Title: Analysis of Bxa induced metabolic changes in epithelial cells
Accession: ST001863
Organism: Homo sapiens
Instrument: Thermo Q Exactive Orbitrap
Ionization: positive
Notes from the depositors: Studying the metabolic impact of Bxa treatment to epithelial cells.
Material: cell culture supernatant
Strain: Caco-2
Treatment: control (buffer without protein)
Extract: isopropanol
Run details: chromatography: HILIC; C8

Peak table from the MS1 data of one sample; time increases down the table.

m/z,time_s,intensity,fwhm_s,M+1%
593.443,353,5.1e4,3,57
236.165,353,1.7e5,3,16
258.279,353,9.5e4,3,17
540.317,353,5.9e4,4,27
269.021,353,2.6e4,4,-
72.072,353,2.4e4,14,-
316.312,353,1.9e4,2,-
360.196,354,7.4e4,3,27
375.919,354,2.1e4,11,-
290.296,354,1.7e5,14,-
72.073,354,1.9e4,15,-
278.175,354,2.2e4,15,-
158.027,355,9.3e4,4,-
388.158,355,3.5e4,5,25
146.980,355,1.9e5,3,-
280.191,355,7.5e4,14,18
170.092,355,6.9e4,4,-
312.363,355,5.8e4,3,22
195.036,355,2.7e4,40,-
198.087,356,1.7e5,1,-
325.039,356,1.3e5,10,10
174.014,356,1.3e5,17,8
272.295,356,1.1e5,4,16
303.057,356,1.0e5,16,13
298.347,356,6.0e4,3,20
476.063,356,3.5e4,10,21
331.109,356,3.3e4,9,20
627.088,356,2.2e4,8,24
430.390,356,1.4e5,3,25
124.087,356,1.1e5,9,-
246.095,356,6.4e4,6,9
288.305,356,2.1e4,5,-
326.212,356,1.4e5,3,18
121.966,356,1.1e5,3,-
304.285,356,8.7e4,19,17
225.160,356,4.1e4,14,-
360.348,356,3.8e4,13,-
324.955,356,2.3e4,8,-
458.883,356,2.1e4,6,-
579.427,356,2.1e4,3,70
158.027,357,9.6e4,3,-
163.133,357,8.3e4,5,-
273.160,357,4.4e4,3,16
74.096,357,4.6e4,65,-
400.379,357,2.8e4,3,31
284.020,357,1.9e4,4,-
186.222,357,3.0e4,5,-
230.248,358,1.3e5,3,13
397.213,358,1.8e4,4,31
121.966,358,1.3e5,3,-
288.124,358,5.9e4,2,15
353.223,358,5.5e4,4,-
182.081,358,3.4e4,3,-
168.077,358,1.8e4,4,-
262.038,358,1.5e5,5,10
306.002,358,2.5e4,5,-
494.812,359,6.7e4,3,-
303.884,359,6.0e4,3,-
198.081,359,3.8e4,6,-
402.358,359,1.1e5,3,27
332.316,359,1.1e5,23,23
196.170,359,1.6e5,3,-
112.051,359,1.5e5,4,-
316.311,359,2.5e4,4,-
383.197,359,2.4e4,4,30
266.075,360,1.8e5,4,9
244.093,360,1.2e5,4,10
277.090,360,7.3e4,5,-
316.332,360,2.6e4,5,-
138.066,360,1.3e5,5,7
372.348,360,2.9e4,3,23
397.081,360,2.9e4,9,-
158.027,360,9.0e4,5,-
494.812,361,6.0e4,1,18
303.884,361,6.0e4,1,-
615.456,361,4.4e4,4,73
471.796,361,2.4e4,1,-
457.090,361,1.7e5,4,18
260.009,361,1.0e5,5,9
339.207,361,1.0e5,3,21
551.017,361,3.3e4,5,20
96.056,361,1.9e4,4,-
220.069,361,1.3e5,4,10
199.085,361,1.1e5,5,8
608.192,362,2.5e4,2,-
122.096,362,1.8e5,1,-
336.217,362,3.4e4,3,25
208.170,362,2.7e4,4,15
130.050,362,1.1e5,3,-
288.280,362,6.7e4,5,-
516.131,363,6.1e4,9,-
122.096,363,1.8e5,5,-
288.305,363,1.9e4,4,-
182.985,364,2.6e4,3,-
288.300,364,6.1e4,4,18
288.303,364,3.0e4,3,-
188.152,365,3.0e4,4,-
486.307,365,2.5e4,6,28
180.102,365,1.9e4,5,-
707.222,365,3.4e4,4,32
601.440,365,1.8e4,3,29
325.113,365,1.1e5,7,14
381.080,365,7.3e4,7,15
202.180,365,4.8e4,5,12
765.181,365,3.0e4,6,32
289.092,365,2.8e4,5,-
426.213,366,7.0e4,4,23
343.124,366,4.3e4,7,17
174.185,366,3.8e4,4,17
127.039,366,3.3e4,7,-
180.087,366,1.9e4,8,-
494.812,366,8.9e4,2,-
194.154,366,4.2e4,46,-
312.196,366,3.9e4,3,30
288.280,366,3.5e4,5,-
593.200,367,2.5e4,3,22
292.227,367,1.9e4,2,-
509.292,367,1.8e4,4,-
311.176,367,1.8e4,3,-
303.884,367,7.6e4,2,-
370.041,367,2.6e4,15,-
437.236,367,1.9e4,6,-
228.269,367,9.7e4,3,15
637.469,367,4.9e4,4,79
592.197,368,1.1e5,3,-
425.179,368,2.2e4,4,-
432.281,368,1.3e5,5,19
423.065,368,4.9e4,9,19
203.139,368,4.3e4,5,11
477.171,368,3.9e4,3,15
126.066,368,3.6e4,4,-
130.162,368,1.8e4,6,-
739.197,368,1.7e4,6,37
485.200,368,7.4e4,3,23
558.307,368,5.7e4,4,35
163.133,369,9.6e4,7,-
258.109,369,5.9e4,3,9
341.223,369,3.5e4,3,29
160.043,369,3.2e4,21,-
265.112,369,2.9e4,4,-
158.027,370,1.0e5,32,-
303.884,371,9.5e4,2,-
170.081,371,9.1e4,20,-
291.116,371,2.3e4,2,-
113.964,371,2.3e4,4,-
447.055,371,2.0e4,19,-
302.269,371,3.0e4,43,21
623.453,371,3.1e4,3,57
355.123,371,2.7e4,19,-
375.099,372,1.6e5,19,18
355.113,372,8.2e4,22,19
512.103,372,2.8e4,6,-
494.361,372,1.8e4,2,27
169.986,372,7.6e4,4,-
86.060,372,2.3e4,5,-
316.983,372,2.2e4,3,-
400.993,372,2.1e4,12,-
124.087,372,1.4e5,16,-
150.058,372,3.7e4,4,-
148.004,372,2.7e4,3,-
522.096,372,2.1e4,5,-
318.149,373,3.5e4,3,25
367.202,373,2.1e4,3,26
182.985,373,5.5e4,3,-
456.885,373,4.0e4,4,-
105.954,373,3.3e4,7,-
369.384,373,1.1e5,3,23
187.999,373,5.2e4,6,-
398.994,373,4.2e4,12,-
141.959,374,1.5e5,3,-
303.884,374,1.3e5,3,-
494.812,374,1.0e5,2,-
184.986,374,6.5e4,3,-
659.482,374,5.8e4,4,96
158.961,374,5.1e4,3,-
471.796,374,3.8e4,2,-
458.883,374,3.2e4,5,-
159.969,374,2.9e4,2,-
408.788,374,2.4e4,2,-
453.786,374,2.4e4,2,-
186.981,374,2.3e4,2,-
492.817,374,2.0e4,2,-
145.985,374,9.8e4,6,-
103.956,374,8.2e4,6,-
327.207,374,6.9e4,3,22
233.915,374,3.9e4,5,-
127.073,374,1.9e4,4,-
144.081,374,8.0e4,3,11
235.913,374,3.4e4,6,-
203.053,375,8.0e4,1,-
357.968,375,4.0e4,12,-
189.997,375,1.9e4,7,-
249.135,376,2.7e4,3,-
126.066,376,2.7e4,3,-
264.096,376,2.2e4,3,-
141.959,376,7.7e4,1,-
494.812,376,5.3e4,1,-
139.988,376,2.9e4,1,-
182.985,376,2.4e4,1,-
235.079,377,3.6e4,6,-
250.080,377,2.6e4,6,-
397.081,377,6.6e4,21,-
330.166,377,3.5e4,5,16
369.218,377,2.5e4,3,-
296.186,377,2.2e4,18,-
266.173,377,1.9e4,9,-
205.068,378,1.9e5,6,6
105.070,378,6.4e4,1,-
250.178,378,5.3e4,11,-
645.466,378,2.6e4,4,70
221.092,378,2.0e4,3,-
553.460,378,1.9e4,6,50
259.202,378,3.1e4,3,-
383.116,378,3.6e4,5,16
421.233,378,1.8e4,9,-
438.298,379,2.7e4,3,27
134.032,379,2.4e4,3,-
124.087,379,1.6e5,4,-
141.959,379,1.5e5,2,-
113.964,379,1.9e4,2,-
182.985,379,5.8e4,2,-
494.812,379,4.1e4,4,-
159.969,379,2.9e4,2,-
265.130,379,2.4e4,4,-
408.788,379,2.0e4,2,-
105.070,380,1.3e5,3,7
419.063,380,3.8e4,14,-
444.223,380,3.1e4,4,29
231.116,380,1.9e4,31,-
275.009,380,8.0e4,4,-
279.988,380,1.9e4,4,-
124.087,381,1.6e5,2,-
681.495,381,5.3e4,4,88
355.202,381,4.1e4,3,23
500.839,381,2.5e4,21,-
245.074,381,3.4e4,4,-
284.165,382,4.0e4,3,22
482.325,382,2.0e4,2,30
124.087,383,1.8e5,2,-
476.307,383,1.4e5,4,21
188.164,383,1.8e4,4,-
203.081,383,1.2e5,3,-
160.076,383,4.1e4,3,-
198.149,384,2.7e4,26,17
214.144,384,2.2e4,21,-
481.262,384,2.2e4,4,-
74.096,384,1.1e5,20,-
135.003,384,2.0e4,15,-
130.086,384,2.6e4,26,-
667.479,384,2.5e4,4,74
121.065,384,2.1e4,4,-
88.112,384,1.9e4,4,-
236.939,385,1.2e5,17,-
165.113,385,5.6e4,23,11
254.949,385,2.3e4,12,-
186.956,385,1.9e4,8,-
138.091,385,4.7e4,5,10
296.046,386,8.8e4,15,5
444.223,386,2.6e4,4,22
313.882,386,3.1e4,15,-
523.855,386,3.0e4,21,-
185.115,386,2.5e4,14,-
216.923,386,1.8e4,14,-
83.060,387,4.2e4,17,-
199.108,387,3.2e4,24,-
385.379,387,8.7e4,3,28
703.508,387,5.0e4,5,73
163.133,388,1.2e5,27,-
229.155,389,2.3e4,19,-
125.090,389,1.8e4,15,-
504.296,389,3.9e4,3,29
197.173,389,3.4e4,31,-
118.086,390,5.4e4,97,-
125.986,390,2.8e4,30,-
146.081,390,2.7e4,31,-
371.316,390,5.3e4,31,30
182.985,390,1.0e5,1,-
303.884,390,7.6e4,3,-
494.812,390,7.2e4,1,-
113.964,390,5.4e4,1,-
184.986,390,5.3e4,3,-
159.969,390,5.0e4,1,-
157.097,390,4.6e4,15,-
139.988,390,3.7e4,1,-
471.796,390,2.6e4,1,-
299.889,390,2.5e4,1,-
143.959,390,1.9e4,2,-
186.981,390,1.7e4,2,-
156.138,391,3.6e4,7,-
74.096,391,1.4e5,10,-
689.492,391,2.3e4,4,70
101.071,391,6.0e4,12,-
102.128,392,1.1e5,25,-
171.149,392,6.6e4,29,-
348.138,392,3.1e4,3,17
226.952,392,1.8e4,13,-
725.521,392,3.7e4,3,35
202.078,392,3.5e4,249,-
128.107,392,3.3e4,43,-
381.870,392,1.8e4,16,-
146.154,392,1.8e4,4,-
136.048,393,5.3e4,1,-
726.023,393,2.3e4,4,-
360.178,393,1.7e4,14,-
790.575,394,6.8e4,3,45
792.590,394,6.2e4,4,-
217.015,394,3.1e4,6,-
795.609,394,2.3e4,6,-
115.063,395,1.5e5,2,-
205.097,395,1.2e5,1,-
794.606,395,4.4e4,7,-
793.594,395,3.1e4,4,-
86.071,395,1.9e4,4,-
115.063,396,1.7e5,2,4
766.575,396,6.2e4,3,50
228.122,396,5.8e4,3,12
90.067,396,3.3e4,3,-
189.074,396,1.3e5,1,-
90.067,396,2.2e4,4,-
362.120,397,1.7e4,2,-
520.333,397,4.8e4,5,25
157.076,398,8.3e4,2,10
796.585,398,5.1e4,3,56
770.606,398,2.2e4,3,46
478.165,398,1.8e4,3,-
146.060,398,1.8e5,2,7
159.092,399,1.8e5,4,11
140.143,399,1.6e5,2,-
409.187,399,7.4e4,2,22
118.065,399,6.9e4,3,-
132.081,399,3.9e4,3,-
701.205,399,3.6e4,3,-
170.060,399,3.3e4,3,-
796.621,399,2.8e4,4,51
158.084,399,2.1e4,3,-
365.106,399,1.8e5,3,13
144.081,399,5.6e4,3,11
206.094,399,4.4e4,3,-
431.169,399,4.3e4,2,23
221.092,399,4.1e4,3,-
243.053,399,2.6e4,2,-
158.060,399,2.3e4,3,-
475.133,399,7.3e4,4,23
768.590,399,4.5e4,3,45
679.223,399,3.5e4,3,38
130.065,399,2.7e4,4,-
780.553,399,2.3e4,7,50
160.076,399,1.9e4,4,-
122.096,400,1.4e5,9,-
186.087,400,4.5e4,3,-
798.601,400,3.9e4,3,63
145.076,400,2.6e4,4,-
591.178,400,2.0e4,5,25
218.092,400,1.7e4,3,-
329.317,400,2.1e4,3,-
173.071,400,1.8e4,5,-
146.092,400,1.8e5,3,5
744.591,400,1.3e5,3,50
196.170,401,1.8e5,4,-
144.982,401,1.6e5,3,-
87.624,401,4.8e4,3,-
250.178,401,3.2e4,11,-
87.625,401,2.9e4,3,-
87.400,401,2.4e4,3,-
87.735,401,2.4e4,3,-
317.049,401,2.1e4,7,-
170.077,401,1.9e4,10,-
772.622,401,1.8e4,6,57
334.223,401,1.8e4,4,-
74.096,401,1.3e5,3,-
172.133,401,5.3e4,10,-
146.980,402,7.5e4,4,-
197.128,402,2.6e4,3,-
170.085,402,2.4e4,8,-
772.585,402,5.9e4,3,53
360.150,402,2.9e4,6,19
153.074,402,2.1e4,10,-
716.559,402,1.8e4,4,53
84.510,402,7.0e4,3,-
303.071,403,1.3e5,10,-
253.056,403,2.9e4,4,-
192.065,403,9.1e4,2,11
146.980,403,8.8e4,1,-
84.509,403,8.6e4,2,-
718.575,403,6.9e4,3,45
325.053,403,4.3e4,13,-
84.621,403,3.9e4,3,-
84.622,403,2.5e4,3,-
763.604,404,9.6e4,3,26
746.606,404,1.8e5,3,43
746.570,404,1.5e5,3,45
353.936,404,3.7e4,8,-
304.075,404,1.7e4,9,-
117.066,405,8.8e4,4,-
170.077,405,2.3e4,6,-
134.060,405,3.3e4,12,-
102.128,405,1.2e5,10,7
296.046,405,1.1e5,8,-
748.585,405,5.9e4,3,43
171.185,405,4.8e4,6,18
